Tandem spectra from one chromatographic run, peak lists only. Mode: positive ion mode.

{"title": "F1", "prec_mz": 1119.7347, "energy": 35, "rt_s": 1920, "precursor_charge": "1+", "peaks": [[957.216, 100], [881.061, 63], [1083.641, 54], [794.790, 50], [819.515, 47], [785.256, 43], [706.559, 28], [828.810, 25], [799.419, 25]]}

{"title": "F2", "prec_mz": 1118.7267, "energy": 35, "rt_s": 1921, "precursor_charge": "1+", "peaks": [[956.234, 100], [1100.556, 54], [902.212, 50], [776.654, 50], [956.982, 43], [1093.416, 38], [794.429, 36], [745.302, 33], [818.545, 26], [987.755, 20], [876.675, 18], [373.218, 16], [793.494, 16], [1056.737, 6]]}

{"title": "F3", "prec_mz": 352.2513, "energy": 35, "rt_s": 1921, "peaks": [[184.090, 100], [166.118, 29], [182.129, 2], [185.231, 1], [138.973, 1]]}

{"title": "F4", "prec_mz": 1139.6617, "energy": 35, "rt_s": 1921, "peaks": [[1081.576, 100], [1121.604, 40], [1010.497, 4], [1082.691, 4], [1111.538, 3], [1053.636, 3], [914.498, 2], [1122.603, 1]]}

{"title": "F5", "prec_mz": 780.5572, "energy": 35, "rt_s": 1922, "peaks": [[762.483, 100], [682.543, 32], [661.887, 31], [500.359, 30], [586.705, 25], [697.132, 22], [676.901, 21], [502.282, 18], [681.406, 16], [759.965, 16], [763.446, 16], [736.403, 15], [664.747, 14], [752.665, 14], [699.537, 13], [425.381, 13], [568.324, 12], [520.288, 11], [493.543, 11], [470.357, 10], [555.549, 10], [608.556, 10], [668.151, 9], [582.330, 9], [720.295, 8], [722.454, 8], [624.209, 8], [646.255, 8], [518.312, 7], [721.129, 6], [618.464, 5], [616.738, 4], [492.430, 4], [382.039, 4], [698.822, 4], [660.279, 4]]}

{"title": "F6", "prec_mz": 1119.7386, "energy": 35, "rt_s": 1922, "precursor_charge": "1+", "peaks": [[626.991, 100], [795.312, 76], [1101.270, 76], [1076.447, 51], [957.219, 46], [585.401, 39], [893.707, 36], [939.204, 23]]}

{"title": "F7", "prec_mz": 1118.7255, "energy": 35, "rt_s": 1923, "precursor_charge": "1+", "peaks": [[956.157, 100], [794.301, 62], [367.250, 20], [1006.701, 18], [876.748, 11], [1085.065, 11], [758.413, 10], [820.292, 8], [812.689, 8], [775.327, 8], [1081.836, 7], [619.613, 6]]}

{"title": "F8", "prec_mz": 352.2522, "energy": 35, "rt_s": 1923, "peaks": [[184.058, 100], [166.016, 32], [256.312, 2], [182.189, 2], [185.074, 1]]}

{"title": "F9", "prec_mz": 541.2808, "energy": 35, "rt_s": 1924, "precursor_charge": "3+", "peaks": [[736.538, 100], [491.377, 11], [509.657, 10], [680.053, 6], [525.674, 5], [497.844, 5], [582.949, 2], [626.315, 2], [482.169, 2], [456.319, 1], [483.778, 1]]}

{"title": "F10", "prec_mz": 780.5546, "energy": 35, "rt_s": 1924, "peaks": [[697.335, 100], [762.017, 35], [595.450, 35], [485.438, 31], [762.714, 27], [680.309, 22], [500.282, 20], [618.342, 18], [703.310, 17], [549.318, 15], [537.567, 13], [622.137, 13], [726.722, 13], [502.206, 12], [518.544, 9], [441.538, 8], [639.485, 8], [643.890, 8], [626.243, 7], [410.474, 7], [425.273, 6], [358.299, 6], [524.403, 6], [675.557, 5], [582.441, 5], [480.212, 4], [308.374, 3]]}

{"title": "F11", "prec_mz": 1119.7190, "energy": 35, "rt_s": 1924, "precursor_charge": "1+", "peaks": [[1061.685, 100], [799.334, 89], [1009.003, 63], [957.510, 62], [713.266, 59], [776.311, 53], [936.064, 38], [682.109, 25], [451.216, 23], [794.470, 15], [838.617, 14]]}

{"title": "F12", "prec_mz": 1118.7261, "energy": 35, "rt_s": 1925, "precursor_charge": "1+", "peaks": [[956.323, 100], [1090.982, 34], [860.469, 32], [794.407, 28], [962.591, 25], [956.951, 24], [717.478, 22], [314.253, 18], [990.949, 15], [776.426, 14], [682.284, 10], [758.571, 10], [745.112, 8], [355.016, 5]]}

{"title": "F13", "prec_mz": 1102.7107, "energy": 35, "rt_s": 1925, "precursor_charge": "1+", "peaks": [[666.271, 100], [665.270, 68], [1084.559, 41], [648.219, 26], [486.323, 22], [485.308, 18], [1044.496, 17], [647.348, 16], [608.337, 12], [504.299, 10], [892.391, 8], [1043.755, 8], [638.295, 8], [487.365, 6], [339.285, 6], [505.137, 6], [1074.646, 6], [893.410, 6], [536.501, 6], [970.964, 5], [989.713, 5], [633.105, 4], [713.540, 4], [835.289, 3], [514.297, 3], [746.337, 3], [357.332, 3], [731.454, 3], [860.373, 2], [392.201, 2], [537.423, 2], [745.455, 2], [940.525, 2], [619.348, 2], [875.599, 2], [834.305, 2]]}

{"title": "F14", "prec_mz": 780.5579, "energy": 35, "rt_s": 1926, "peaks": [[762.317, 100], [763.107, 64], [662.128, 53], [567.326, 44], [502.524, 36], [627.571, 29], [412.311, 28], [651.552, 22], [606.519, 21], [429.824, 19], [697.217, 18], [622.359, 18], [638.588, 17], [662.977, 17], [524.561, 15], [500.161, 15], [518.554, 14], [736.266, 14], [672.358, 14], [618.693, 12], [473.249, 11], [648.325, 11], [340.216, 11], [738.626, 11], [540.285, 10], [718.909, 8], [682.545, 8], [559.273, 8], [605.064, 6], [545.076, 6], [617.350, 6], [744.446, 5], [716.245, 4], [492.419, 4], [742.602, 4]]}

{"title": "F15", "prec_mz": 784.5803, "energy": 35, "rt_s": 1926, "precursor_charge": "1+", "peaks": [[599.494, 100], [622.265, 79], [522.472, 76], [643.303, 75], [571.450, 69], [573.578, 52], [601.271, 51], [671.393, 49], [634.063, 47], [766.467, 45], [618.260, 44], [453.496, 37], [716.566, 36], [677.014, 35], [547.886, 31], [581.587, 30], [554.154, 27], [368.955, 26], [387.661, 26], [725.770, 24], [528.368, 21], [732.442, 21], [724.933, 20], [351.288, 20], [500.461, 19], [743.524, 19], [653.626, 18], [407.115, 17], [504.332, 17], [654.821, 16], [737.931, 16], [604.265, 15], [750.604, 14], [502.708, 13], [406.039, 12], [609.714, 11]]}

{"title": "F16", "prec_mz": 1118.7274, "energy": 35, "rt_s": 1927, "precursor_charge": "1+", "peaks": [[956.407, 100], [794.244, 39], [920.287, 36], [818.432, 31], [797.545, 28], [882.148, 27], [505.299, 26], [902.307, 25], [1082.083, 25], [938.163, 22], [1080.731, 20], [872.120, 16], [705.722, 15], [500.390, 13], [359.422, 12], [848.769, 12], [673.558, 11], [941.202, 10], [776.080, 9], [867.237, 9], [738.220, 9], [965.327, 7], [795.489, 4], [799.311, 4], [836.363, 4], [623.691, 4]]}

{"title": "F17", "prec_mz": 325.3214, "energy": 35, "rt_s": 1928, "peaks": [[308.310, 100], [269.311, 5]]}

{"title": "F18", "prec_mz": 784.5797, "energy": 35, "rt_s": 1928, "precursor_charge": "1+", "peaks": [[622.323, 100], [702.269, 46], [575.478, 34], [643.524, 29], [522.366, 21], [503.547, 20], [738.214, 20], [354.042, 19], [539.379, 19], [748.344, 16], [604.177, 16], [409.944, 15], [725.398, 14], [741.086, 14], [765.929, 13], [500.798, 13], [728.530, 13], [733.914, 13], [521.217, 11], [767.529, 11], [336.229, 10], [338.779, 10], [523.381, 10], [479.234, 10], [386.339, 10], [350.716, 10], [623.291, 10], [726.123, 8], [593.913, 8], [601.484, 8], [626.184, 8], [634.296, 8], [732.415, 8], [319.811, 7], [416.962, 7], [599.456, 7]]}

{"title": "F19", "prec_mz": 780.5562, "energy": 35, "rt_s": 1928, "peaks": [[502.273, 100], [746.573, 83], [762.214, 75], [744.003, 68], [646.317, 58], [471.445, 56], [500.430, 47], [617.479, 46], [663.974, 43], [449.459, 39], [492.377, 38], [680.531, 32], [642.900, 32], [597.526, 31], [536.277, 29], [639.249, 29], [638.535, 28], [661.996, 27], [518.238, 24], [644.716, 22], [456.259, 21], [575.788, 20], [671.349, 19], [555.642, 19], [682.626, 19], [736.560, 16], [339.317, 15], [381.176, 15], [571.444, 15], [749.248, 14], [735.417, 14], [624.579, 14], [705.558, 14], [340.133, 14], [748.583, 12], [719.807, 12]]}

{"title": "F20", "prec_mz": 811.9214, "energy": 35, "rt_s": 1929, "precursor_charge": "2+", "peaks": [[737.524, 100], [736.811, 47], [680.946, 47], [788.959, 26], [680.192, 23], [1166.564, 17], [666.693, 16], [723.191, 14], [794.184, 12], [1165.528, 9], [1067.437, 6], [738.425, 6], [1222.625, 5], [1066.405, 5], [802.694, 4], [1164.410, 4], [1223.602, 4], [728.789, 4], [1167.522, 4], [682.126, 3], [1065.440, 3], [308.280, 3], [1221.769, 3], [723.875, 3], [667.453, 3], [665.902, 2], [456.484, 2], [995.536, 2], [795.034, 2], [996.568, 2], [1360.608, 2], [691.916, 2], [780.786, 2], [538.067, 1], [611.380, 1], [1068.380, 1]]}

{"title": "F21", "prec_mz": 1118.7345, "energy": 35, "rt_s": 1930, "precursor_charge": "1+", "peaks": [[794.460, 100], [956.461, 74], [955.858, 27], [673.592, 10], [830.502, 8], [777.363, 7], [610.187, 7], [1082.258, 6], [765.526, 5], [686.955, 4], [780.984, 4], [653.286, 4], [836.393, 3], [1022.469, 3], [799.511, 2], [987.728, 2], [818.148, 2], [921.658, 1], [804.640, 1], [522.020, 1]]}

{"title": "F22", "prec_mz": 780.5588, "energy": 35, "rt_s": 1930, "peaks": [[762.448, 100], [697.385, 73], [502.447, 48], [487.239, 44], [465.338, 37], [647.713, 36], [711.393, 33], [678.356, 26], [763.653, 25], [690.466, 24], [618.814, 22], [368.225, 19], [597.802, 19], [485.367, 18], [443.292, 17], [680.793, 17], [734.176, 17], [266.994, 16], [548.906, 16], [549.516, 15], [698.533, 15], [595.468, 13], [530.308, 11], [744.121, 11], [680.064, 9], [519.906, 9], [550.313, 8], [343.146, 8], [730.115, 8], [339.113, 8], [441.072, 8], [336.266, 7], [650.380, 6], [500.344, 5], [521.650, 5], [518.337, 4]]}

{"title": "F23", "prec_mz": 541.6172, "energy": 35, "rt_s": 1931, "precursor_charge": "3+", "peaks": [[736.759, 100], [737.421, 23], [491.549, 14], [509.933, 10], [526.019, 5], [680.194, 5], [498.303, 2], [582.944, 2], [525.301, 1], [680.874, 1], [626.327, 1]]}

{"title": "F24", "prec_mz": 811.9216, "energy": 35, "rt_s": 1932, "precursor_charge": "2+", "peaks": [[737.396, 100], [680.972, 43], [736.682, 32], [788.896, 23], [680.161, 19], [1166.517, 13], [667.016, 9], [723.359, 8], [1165.505, 8], [666.148, 7], [794.562, 6], [1223.583, 6], [1067.450, 6], [793.946, 5], [1222.573, 5], [1065.622, 4], [1164.566, 4], [1066.527, 4], [1167.484, 3], [738.438, 3], [722.654, 3], [728.201, 3], [802.457, 3], [728.964, 3], [789.551, 3], [995.557, 3], [308.140, 3], [724.072, 2], [671.575, 2], [1221.385, 2], [994.489, 2], [996.660, 2], [803.088, 2], [456.221, 1], [658.462, 1], [538.237, 1]]}

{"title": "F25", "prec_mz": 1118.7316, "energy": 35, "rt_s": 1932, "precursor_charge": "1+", "peaks": [[956.240, 100], [794.390, 70], [705.398, 11], [1082.424, 7], [673.329, 6], [393.095, 4], [836.349, 4], [747.781, 3], [797.793, 3], [663.678, 3], [804.876, 3], [777.569, 3], [920.295, 2], [767.567, 2], [395.714, 2], [956.950, 2], [902.709, 2], [779.541, 2], [488.129, 2], [776.628, 2], [938.556, 2], [831.456, 2], [867.100, 1], [856.479, 1], [872.380, 1], [567.324, 1], [671.614, 1], [818.328, 1], [514.417, 1], [1033.977, 1]]}

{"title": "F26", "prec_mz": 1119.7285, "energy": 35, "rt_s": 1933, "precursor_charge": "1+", "peaks": [[957.431, 100], [795.296, 90], [794.382, 24], [921.461, 18], [956.237, 18], [939.487, 15], [1101.237, 15], [903.413, 14], [837.219, 12], [706.310, 6], [755.401, 5], [1035.226, 5], [782.308, 5], [1090.563, 5], [716.434, 4], [759.096, 4], [1065.517, 4], [747.213, 3], [819.711, 3], [565.336, 3], [1083.626, 3], [814.354, 3], [762.327, 2], [926.389, 2], [404.042, 2], [673.949, 2], [868.286, 2], [884.987, 2], [337.327, 2], [818.453, 2], [732.866, 2], [1062.921, 1], [774.734, 1], [1081.523, 1], [795.925, 1], [1003.418, 1]]}

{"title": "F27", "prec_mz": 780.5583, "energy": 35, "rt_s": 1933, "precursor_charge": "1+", "peaks": [[762.043, 100], [502.419, 74], [762.684, 52], [697.463, 43], [520.326, 42], [500.466, 35], [548.073, 34], [757.828, 34], [664.278, 25], [561.725, 23], [659.294, 23], [726.466, 21], [691.029, 21], [646.306, 20], [586.536, 18], [641.292, 18], [513.078, 17], [518.272, 16], [763.373, 15], [743.869, 14], [744.526, 14], [567.121, 14], [632.419, 14], [748.328, 14], [608.267, 13], [453.327, 12], [451.959, 11], [577.751, 10], [566.312, 9], [437.355, 9], [519.450, 9], [663.232, 9], [542.427, 8], [714.195, 8], [590.379, 7], [680.503, 7]]}

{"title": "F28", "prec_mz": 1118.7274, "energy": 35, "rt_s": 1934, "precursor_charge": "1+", "peaks": [[956.407, 100], [794.341, 74], [920.399, 12], [938.481, 11], [1100.469, 9], [776.294, 9], [902.379, 7], [818.352, 6], [1082.317, 5], [423.032, 5], [673.646, 4], [705.425, 4], [963.147, 3], [546.325, 3], [491.393, 3], [1064.273, 3], [479.310, 3], [333.383, 3], [747.463, 3], [939.702, 2], [817.317, 2], [777.156, 2], [937.806, 2], [757.493, 2], [763.882, 1], [440.013, 1], [836.465, 1], [835.477, 1], [1072.601, 1], [849.111, 1], [998.261, 1], [781.749, 1]]}

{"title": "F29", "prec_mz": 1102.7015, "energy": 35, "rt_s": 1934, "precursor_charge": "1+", "peaks": [[666.274, 100], [665.201, 56], [1084.642, 31], [1044.462, 27], [648.288, 24], [486.339, 23], [485.337, 20], [647.385, 18], [893.479, 10], [608.452, 9], [746.326, 6], [989.483, 6], [971.618, 6], [892.626, 5], [391.257, 5], [487.306, 5], [607.289, 5], [835.453, 4], [515.271, 4], [970.782, 4], [1084.026, 4], [518.051, 3], [339.228, 3], [537.345, 3], [876.130, 3], [392.167, 3], [633.383, 3], [536.233, 3], [598.291, 3], [860.437, 2], [1074.541, 2], [891.787, 2], [504.460, 2], [599.167, 2], [505.421, 2], [834.120, 2]]}

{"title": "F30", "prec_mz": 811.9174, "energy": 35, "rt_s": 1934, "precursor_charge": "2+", "peaks": [[737.244, 100], [680.946, 44], [788.966, 27], [680.162, 24], [737.950, 23], [1166.538, 17], [794.098, 13], [736.306, 12], [723.557, 11], [666.862, 10], [1165.545, 9], [1223.538, 6], [666.178, 6], [728.643, 6], [722.766, 5], [1164.590, 5], [802.688, 5], [1067.536, 5], [1066.478, 5], [1222.577, 4], [1065.648, 4], [667.578, 3], [795.040, 3], [1167.446, 3], [996.550, 3], [995.504, 2], [1221.474, 2], [308.268, 2], [672.175, 2], [1360.600, 2], [439.261, 2], [994.500, 1], [1224.679, 1], [682.295, 1], [538.325, 1], [789.991, 1]]}

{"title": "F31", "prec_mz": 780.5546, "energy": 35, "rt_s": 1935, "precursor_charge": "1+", "peaks": [[762.365, 100], [697.348, 65], [597.567, 34], [619.717, 30], [502.225, 28], [520.348, 25], [544.646, 22], [449.503, 21], [491.951, 19], [616.114, 17], [763.543, 17], [624.562, 16], [455.332, 15], [518.222, 15], [682.311, 14], [405.164, 12], [469.548, 11], [470.309, 11], [543.285, 10], [458.500, 10], [357.316, 9], [700.488, 8], [746.778, 8], [736.495, 8], [564.579, 7], [698.377, 7], [404.127, 6], [664.558, 6], [500.502, 6], [734.493, 5], [585.515, 5], [567.234, 4], [510.163, 4]]}

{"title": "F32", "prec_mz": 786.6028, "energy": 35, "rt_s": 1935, "peaks": [[624.238, 100], [768.325, 27], [411.175, 17], [768.997, 16], [658.539, 16], [553.433, 16], [606.463, 14], [530.193, 9], [607.430, 8], [632.796, 8], [624.885, 7], [349.236, 7], [645.801, 7], [759.377, 7], [644.984, 6], [522.874, 5], [577.297, 5], [614.013, 5], [750.500, 5], [601.202, 5], [665.693, 4], [485.208, 4], [502.506, 4], [504.292, 4], [659.794, 3], [462.244, 3], [742.492, 2], [735.984, 2], [574.120, 2]]}

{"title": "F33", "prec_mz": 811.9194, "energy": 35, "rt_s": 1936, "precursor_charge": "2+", "peaks": [[737.362, 100], [680.548, 61], [736.660, 33], [737.993, 22], [1166.508, 20], [788.829, 19], [723.242, 17], [681.394, 15], [666.860, 14], [1067.443, 11], [794.066, 11], [1165.374, 9], [1066.481, 8], [1223.655, 7], [727.834, 7], [789.591, 7], [1164.425, 5], [1222.717, 5], [802.527, 5], [1221.559, 4], [665.998, 4], [728.681, 4], [667.582, 3], [995.479, 3], [794.938, 3], [1167.607, 2], [1182.585, 2], [1065.487, 2], [724.085, 2], [996.351, 2], [658.688, 2], [1360.693, 2], [308.218, 2], [657.589, 2], [691.888, 2], [671.845, 2]]}

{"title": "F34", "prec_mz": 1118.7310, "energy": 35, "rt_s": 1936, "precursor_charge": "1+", "peaks": [[956.148, 100], [794.405, 61], [705.369, 12], [1100.221, 9], [836.471, 7], [902.177, 7], [956.838, 5], [776.474, 5], [830.641, 5], [920.367, 5], [589.136, 4], [1082.749, 4], [793.684, 4], [563.219, 3], [371.301, 2], [818.727, 2], [902.989, 2], [788.628, 2], [673.601, 2], [910.276, 2], [1058.304, 1], [810.011, 1], [1010.202, 1], [804.001, 1], [1034.576, 1]]}

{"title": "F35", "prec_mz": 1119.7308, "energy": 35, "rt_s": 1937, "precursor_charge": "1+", "peaks": [[957.292, 100], [795.323, 96], [956.433, 23], [999.106, 12], [921.241, 10], [1008.422, 8], [794.594, 8], [732.443, 7], [674.264, 6], [1083.427, 6], [582.391, 5], [939.311, 5], [706.420, 5], [814.424, 5], [903.599, 5], [556.496, 4], [676.213, 4], [921.924, 4], [1101.265, 4], [885.303, 4], [836.207, 3], [575.696, 3], [881.157, 3], [412.152, 2], [760.477, 2], [559.479, 2], [1065.852, 2], [1102.325, 2], [1075.055, 1], [654.557, 1], [772.197, 1], [705.320, 1], [673.330, 1], [868.275, 1]]}

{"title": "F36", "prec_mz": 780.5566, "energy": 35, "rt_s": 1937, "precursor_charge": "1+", "peaks": [[761.944, 100], [697.403, 61], [518.263, 49], [500.390, 31], [548.604, 30], [627.445, 29], [709.279, 28], [762.631, 23], [520.549, 23], [698.832, 22], [260.845, 20], [502.303, 18], [597.596, 18], [470.723, 17], [726.335, 17], [491.341, 16], [684.592, 16], [454.065, 14], [763.382, 13], [639.283, 12], [570.342, 12], [685.942, 12], [556.168, 11], [555.246, 10], [251.264, 10], [606.159, 9], [690.377, 8], [369.325, 7], [641.694, 7], [566.509, 6], [704.309, 6], [717.600, 6], [469.524, 6], [620.414, 5], [744.683, 5], [682.020, 5]]}

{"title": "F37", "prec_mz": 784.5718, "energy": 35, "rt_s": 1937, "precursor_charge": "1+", "peaks": [[716.574, 100], [604.261, 97], [643.369, 96], [502.402, 71], [696.405, 69], [636.924, 67], [522.535, 61], [704.684, 52], [352.327, 45], [504.190, 45], [766.713, 45], [760.727, 45], [601.542, 43], [686.474, 32], [612.146, 24], [585.296, 23], [347.350, 23], [323.238, 22], [634.708, 21], [426.400, 20], [671.330, 17], [772.356, 16], [290.344, 16], [509.287, 15], [506.473, 14], [622.152, 14], [685.501, 12], [679.526, 12], [454.417, 12], [735.961, 11], [666.334, 11], [440.038, 10], [768.462, 10], [641.794, 10], [571.529, 8], [599.417, 7]]}

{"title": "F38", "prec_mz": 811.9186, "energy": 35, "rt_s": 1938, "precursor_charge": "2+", "peaks": [[737.458, 100], [680.875, 35], [736.637, 32], [788.928, 24], [680.179, 20], [1166.520, 13], [723.656, 12], [794.105, 12], [1165.579, 10], [681.568, 9], [666.958, 8], [722.925, 8], [1223.464, 7], [1164.660, 7], [1066.464, 6], [1067.517, 5], [728.550, 5], [666.354, 5], [1222.505, 4], [802.507, 4], [665.749, 3], [738.482, 3], [1224.593, 3], [995.510, 3], [1065.455, 3], [794.845, 3], [1167.547, 2], [672.203, 2], [996.481, 2], [803.186, 2], [789.978, 2], [308.214, 2], [1360.689, 2], [994.345, 1], [456.215, 1], [538.281, 1]]}

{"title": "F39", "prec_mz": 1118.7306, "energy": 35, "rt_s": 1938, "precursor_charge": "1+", "peaks": [[794.499, 100], [956.232, 87], [998.347, 12], [1100.503, 9], [655.484, 9], [836.268, 7], [705.236, 6], [673.540, 6], [828.349, 6], [795.376, 5], [920.638, 5], [938.026, 4], [759.486, 4], [884.499, 4], [867.867, 3], [1101.452, 3], [681.297, 2]]}

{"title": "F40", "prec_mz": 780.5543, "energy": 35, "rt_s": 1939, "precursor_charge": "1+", "peaks": [[697.370, 100], [502.571, 42], [760.465, 36], [754.332, 35], [617.835, 32], [454.364, 31], [639.337, 29], [548.223, 25], [682.349, 25], [762.540, 23], [591.391, 22], [646.516, 22], [508.008, 21], [744.489, 19], [409.208, 17], [662.522, 17], [253.003, 16], [645.353, 16], [638.229, 16], [520.428, 14], [763.171, 14], [496.186, 13], [655.258, 12], [558.395, 12], [627.599, 12], [518.484, 11], [666.507, 11], [503.400, 10], [597.431, 10], [553.432, 9], [498.993, 9], [582.035, 9], [736.360, 9], [745.535, 8], [721.679, 8], [290.299, 8]]}

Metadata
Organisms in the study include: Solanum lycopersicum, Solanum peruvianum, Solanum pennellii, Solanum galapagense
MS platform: LTQ-FT (Thermo Fisher Scientific)
This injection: cultivar: Micro-Tom; organism: Solanum lycopersicum; tissue: fruit
Project: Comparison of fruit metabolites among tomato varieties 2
